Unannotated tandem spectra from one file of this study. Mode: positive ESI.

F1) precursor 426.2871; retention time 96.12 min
(121.0326 3%)  (133.0122 6%)  (163.0720 4%)  (193.2375 2%)  (197.2341 3%)  (203.1846 8%)  (216.1523 4%)  (217.1467 5%)  (220.2261 5%)  (237.0455 10%)  (251.0971 4%)  (267.8457 4%)  (273.2657 7%)  (279.1770 6%)  (281.1810 5%)  (286.1635 3%)  (291.1864 6%)  (307.7567 6%)  (319.1780 3%)  (325.0082 2%)  (336.6624 3%)  (338.9504 5%)  (341.0535 10%)  (354.3982 6%)  (374.7795 16%)  (378.2400 9%)  (379.0661 3%)  (380.3248 8%)  (381.4396 4%)  (390.8942 15%)  (395.1796 4%)  (402.4585 38%)  (408.2664 100%)  (408.9882 9%)  (410.1178 2%)  (423.0092 4%)

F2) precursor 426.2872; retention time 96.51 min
(145.1551 5%)  (152.9056 6%)  (159.0470 3%)  (170.8525 5%)  (195.1939 12%)  (198.8301 5%)  (230.0437 6%)  (270.3289 4%)  (281.0899 5%)  (286.1920 5%)  (314.0045 3%)  (330.2250 2%)  (332.1664 11%)  (335.2977 2%)  (337.2047 9%)  (339.1472 2%)  (340.2668 3%)  (341.1821 4%)  (348.1553 4%)  (357.4312 5%)  (363.1139 3%)  (365.1945 6%)  (366.4087 5%)  (370.2105 5%)  (374.8376 3%)  (380.3045 1%)  (382.4362 7%)  (389.1375 9%)  (390.2149 5%)  (390.9732 6%)  (395.7078 5%)  (407.2517 15%)  (408.2816 100%)  (409.4305 4%)  (410.2765 11%)  (411.3817 3%)

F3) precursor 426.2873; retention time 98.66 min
(122.9453 3%)  (132.9987 6%)  (149.0668 12%)  (159.1561 3%)  (166.1340 7%)  (175.2131 19%)  (179.1510 5%)  (203.1539 9%)  (207.2378 5%)  (220.0338 6%)  (234.0944 4%)  (239.2337 5%)  (247.0367 7%)  (258.8960 5%)  (281.2684 16%)  (284.7173 11%)  (286.1602 7%)  (298.3677 9%)  (299.9515 4%)  (310.1074 3%)  (320.0771 3%)  (325.1087 3%)  (326.3055 4%)  (339.2373 9%)  (341.0528 8%)  (342.3325 4%)  (348.9278 13%)  (354.1462 6%)  (373.3098 10%)  (391.1680 8%)  (407.6519 43%)  (408.2704 100%)  (408.8766 33%)  (409.4795 5%)  (410.4016 9%)  (412.2110 3%)

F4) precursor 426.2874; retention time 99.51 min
(127.1078 10%)  (145.1505 7%)  (151.0723 9%)  (167.0456 7%)  (171.1328 4%)  (179.1367 2%)  (223.2812 2%)  (270.0879 9%)  (282.0644 2%)  (288.1933 4%)  (294.1627 7%)  (295.2216 9%)  (311.2422 4%)  (319.3749 7%)  (324.8492 3%)  (326.2101 26%)  (339.1050 17%)  (342.0312 4%)  (356.2379 20%)  (357.2031 15%)  (367.4035 11%)  (376.8287 10%)  (378.9264 12%)  (379.9348 3%)  (381.4093 2%)  (382.4059 2%)  (385.2978 16%)  (395.3145 14%)  (398.2126 17%)  (408.2745 100%)  (409.2453 26%)  (423.0253 3%)

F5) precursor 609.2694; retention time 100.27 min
(267.1100 4%)  (281.1922 2%)  (355.1821 28%)  (371.0895 1%)  (518.5044 1%)  (519.4297 11%)  (520.3768 6%)  (521.3754 2%)  (522.5324 1%)  (531.3137 1%)  (549.3441 7%)  (550.4609 3%)  (563.4597 1%)  (573.4495 2%)  (577.2446 3%)  (579.3956 2%)  (580.4715 2%)  (581.4861 2%)  (591.4560 100%)  (592.4482 40%)  (593.4156 5%)

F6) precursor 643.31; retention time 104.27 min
(567.4604 5%)  (568.5676 2%)  (583.4613 5%)  (599.4263 100%)  (611.2220 23%)  (624.4747 1%)

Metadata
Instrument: LTQ-FT
